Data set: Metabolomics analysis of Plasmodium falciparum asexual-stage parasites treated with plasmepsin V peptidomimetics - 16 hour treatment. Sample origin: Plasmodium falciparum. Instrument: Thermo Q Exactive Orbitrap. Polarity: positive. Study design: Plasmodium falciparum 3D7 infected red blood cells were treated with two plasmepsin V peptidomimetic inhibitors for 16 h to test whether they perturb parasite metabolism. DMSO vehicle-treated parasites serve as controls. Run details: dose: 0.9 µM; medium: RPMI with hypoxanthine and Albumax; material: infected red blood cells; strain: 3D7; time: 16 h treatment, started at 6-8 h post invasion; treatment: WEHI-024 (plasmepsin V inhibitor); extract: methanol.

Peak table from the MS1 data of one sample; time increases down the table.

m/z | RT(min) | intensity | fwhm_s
1180.705 | 0.17 | 3.2e4 | 7
340.329 | 0.21 | 5.3e4 | 6
1200.710 | 0.21 | 4.0e4 | 19
749.799 | 0.21 | 3.2e4 | 10
340.339 | 0.23 | 4.6e4 | 9
686.329 | 0.23 | 3.3e4 | 5
128.972 | 0.23 | 3.3e4 | 9
844.774 | 0.26 | 3.9e4 | 7
633.849 | 0.31 | 4.7e4 | 10
136.112 | 0.33 | 3.4e4 | 9
1242.703 | 0.38 | 5.0e4 | 15
864.783 | 0.39 | 4.3e4 | 23
340.190 | 0.42 | 3.6e4 | 19
706.338 | 0.44 | 3.9e4 | 18
517.865 | 0.47 | 3.8e4 | 13
145.097 | 0.47 | 3.2e4 | 7
251.164 | 0.49 | 5.7e4 | 15
1012.737 | 0.49 | 3.9e4 | 13
686.330 | 0.51 | 3.7e4 | 7
1011.766 | 0.54 | 5.0e4 | 29
833.781 | 0.54 | 3.4e4 | 4
340.293 | 0.56 | 4.3e4 | 11
453.395 | 0.56 | 3.6e4 | 6
1042.266 | 0.56 | 3.5e4 | 4
453.409 | 0.57 | 5.0e4 | 26
227.199 | 0.57 | 4.7e4 | 29
958.282 | 0.57 | 3.8e4 | 11
342.265 | 0.57 | 3.4e4 | 15
352.754 | 0.57 | 3.2e4 | 6
832.812 | 0.59 | 3.5e4 | 10
748.328 | 0.59 | 3.5e4 | 5
444.873 | 0.59 | 3.5e4 | 7
302.564 | 0.64 | 3.1e4 | 7
717.329 | 0.68 | 5.5e4 | 9
1200.715 | 0.68 | 4.0e4 | 15
389.812 | 0.68 | 3.7e4 | 6
696.817 | 0.72 | 6.1e4 | 10
599.403 | 0.72 | 3.1e4 | 4
801.310 | 0.75 | 4.6e4 | 17
1231.710 | 0.75 | 3.5e4 | 9
